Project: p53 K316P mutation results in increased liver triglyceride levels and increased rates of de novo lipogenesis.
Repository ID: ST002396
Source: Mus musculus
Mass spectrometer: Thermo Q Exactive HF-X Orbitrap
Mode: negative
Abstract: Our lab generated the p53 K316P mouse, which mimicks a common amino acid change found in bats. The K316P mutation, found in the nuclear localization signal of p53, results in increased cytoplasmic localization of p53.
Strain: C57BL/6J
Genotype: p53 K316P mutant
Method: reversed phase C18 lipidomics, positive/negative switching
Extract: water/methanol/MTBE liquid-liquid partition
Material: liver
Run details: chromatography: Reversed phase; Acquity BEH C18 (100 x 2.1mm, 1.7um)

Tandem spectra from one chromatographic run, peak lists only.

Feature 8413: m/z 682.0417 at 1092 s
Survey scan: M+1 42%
big peaks: 51.0609 / 217.9592 / 425.9212 / 453.0338 / 682.0409
mid-size peaks: 53.0138 / 148.8681

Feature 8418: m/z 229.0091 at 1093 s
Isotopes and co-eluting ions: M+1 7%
big peaks: 229.0091

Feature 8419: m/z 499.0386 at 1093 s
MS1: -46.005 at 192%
big peaks: 215.2730 / 453.0334
mid-size peaks: 146.9393 / 188.7853 / 213.0128 / 302.2284
small peaks: 164.1241 / 279.7755 / 372.6746 / 438.0948

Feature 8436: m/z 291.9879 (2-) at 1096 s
big peaks: 228.0252 / 291.9874
small peaks: 60.7044 / 77.9644 / 193.0174 / 217.3096

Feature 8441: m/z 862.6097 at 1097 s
big peaks: 61.0055 / 61.0084 / 213.0143 / 224.1248 / 302.2432 / 710.1492

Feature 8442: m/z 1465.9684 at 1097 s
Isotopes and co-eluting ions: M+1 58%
big peaks: 288.7228 / 395.0733 / 447.9852 / 543.5037 / 593.5754 / 656.7708 / 710.2683 / 1401.8104

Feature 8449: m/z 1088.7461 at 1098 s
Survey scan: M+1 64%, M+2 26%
big peaks: 101.0710 / 143.1181 / 155.0824 / 157.1338 / 186.1255 / 197.1289 / 256.2028 / 302.1918 / 893.6099 / 1088.7594
mid-size peaks: 115.9553 / 126.9642 / 183.1140 / 192.0502 / 225.1600 / 409.2013 / 806.2944 / 863.3620

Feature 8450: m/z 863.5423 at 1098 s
big peaks: 61.0048 / 98.8521 / 213.0139 / 457.1180 / 857.4965

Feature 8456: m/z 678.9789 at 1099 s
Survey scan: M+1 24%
big peaks: 60.9962 / 166.9918 / 302.1936
mid-size peaks: 77.9977 / 79.9631 / 160.8398 / 314.9883 / 402.4233 / 458.4565 / 530.8570 / 570.0468

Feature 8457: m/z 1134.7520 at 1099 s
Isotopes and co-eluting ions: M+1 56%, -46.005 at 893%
big peaks: 205.0974 / 279.1623 / 480.0103 / 637.0351 / 657.4088 / 674.5886 / 706.1359 / 846.3521 / 1128.3219

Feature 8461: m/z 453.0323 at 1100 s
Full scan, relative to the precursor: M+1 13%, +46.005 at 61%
big peaks: 213.0138 / 453.0336
mid-size peaks: 143.0111
small peaks: 239.0128 / 269.1065 / 301.0804 / 440.0324

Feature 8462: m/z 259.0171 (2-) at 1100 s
big peaks: 259.0173
mid-size peaks: 213.0142
small peaks: 56.5301 / 60.6448 / 60.6478 / 60.9368 / 76.8043 / 79.8822 / 84.7290 / 115.8596 / 143.0104 / 163.0168 / 189.0161 / 211.0160 / 218.9194 / 238.9873 / 239.0136

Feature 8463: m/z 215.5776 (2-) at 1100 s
big peaks: 125.8720 / 157.8629 / 217.4297
mid-size peaks: 60.7004 / 96.7983 / 122.8929 / 125.7252 / 166.9919 / 185.0475 / 186.8966 / 194.9876
small peaks: 57.9272 / 62.3275 / 83.2994 / 91.7501

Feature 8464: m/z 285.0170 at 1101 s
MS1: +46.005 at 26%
big peaks: 257.0214
mid-size peaks: 244.9840 / 264.9892
small peaks: 149.9252 / 191.1637 / 202.0678 / 216.9884

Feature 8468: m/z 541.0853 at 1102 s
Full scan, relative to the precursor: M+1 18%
big peaks: 213.0140 / 497.0957
mid-size peaks: 146.9373 / 195.0237
small peaks: 116.0529 / 369.1777 / 473.3159 / 511.0379 / 539.3101

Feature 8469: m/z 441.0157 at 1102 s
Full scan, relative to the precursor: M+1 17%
big peaks: 441.0157
mid-size peaks: 217.1555
small peaks: 52.0178 / 132.1137 / 257.9809 / 300.0323 / 302.2311

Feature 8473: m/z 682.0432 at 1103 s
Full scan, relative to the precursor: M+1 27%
big peaks: 60.9963 / 83.0203 / 147.8400 / 302.2337 / 453.0356 / 682.0453

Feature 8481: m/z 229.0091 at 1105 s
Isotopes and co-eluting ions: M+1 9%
big peaks: 229.0090

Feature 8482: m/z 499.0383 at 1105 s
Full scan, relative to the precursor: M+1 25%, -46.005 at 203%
big peaks: 217.0303 / 453.0331
mid-size peaks: 325.3981
small peaks: 54.9052 / 236.0479 / 239.0119

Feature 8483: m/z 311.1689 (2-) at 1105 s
big peaks: 311.1688
small peaks: 52.6264 / 53.3933 / 61.0007 / 74.2371 / 145.3721 / 183.0111 / 191.0617 / 217.0297 / 290.9866 / 302.1920

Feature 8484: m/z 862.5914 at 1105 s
big peaks: 60.9968 / 112.0014 / 213.0138 / 258.7483 / 381.3479 / 407.0265 / 503.9894 / 703.6226 / 718.5242

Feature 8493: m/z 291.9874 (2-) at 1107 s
big peaks: 228.0250 / 291.9873
small peaks: 89.2288 / 217.3145

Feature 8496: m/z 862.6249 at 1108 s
big peaks: 60.9969 / 187.8623 / 213.0161

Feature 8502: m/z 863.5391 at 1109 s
big peaks: 60.9963 / 213.0144 / 428.2981

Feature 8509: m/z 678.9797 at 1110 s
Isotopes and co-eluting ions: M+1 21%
big peaks: 60.9981 / 166.9921
mid-size peaks: 60.9948 / 67.9896 / 595.4161

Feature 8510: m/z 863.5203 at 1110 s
big peaks: 60.9959 / 60.9990 / 78.0756 / 93.8610 / 117.0369 / 200.9407 / 213.0141 / 377.3117 / 574.9724 / 663.5923 / 703.8165

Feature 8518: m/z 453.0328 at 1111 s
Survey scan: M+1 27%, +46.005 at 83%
big peaks: 213.0146 / 215.0997 / 453.0343
mid-size peaks: 60.9143 / 143.0113 / 215.0735
small peaks: 114.1182 / 183.7770 / 282.3499 / 430.4361

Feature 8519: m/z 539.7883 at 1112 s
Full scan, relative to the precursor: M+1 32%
big peaks: 60.9985 / 61.0016 / 215.0705 / 215.1142 / 440.7815 / 465.4032 / 496.1031
mid-size peaks: 60.9146 / 63.8989 / 215.0423

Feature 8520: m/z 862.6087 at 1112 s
big peaks: 157.9832 / 165.1819 / 199.0167 / 203.8155 / 213.0130 / 302.2312 / 360.3245

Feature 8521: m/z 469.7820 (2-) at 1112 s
big peaks: 215.1073
mid-size peaks: 59.5792 / 60.9116 / 63.2752 / 65.7504 / 97.1957 / 106.7852 / 117.7602
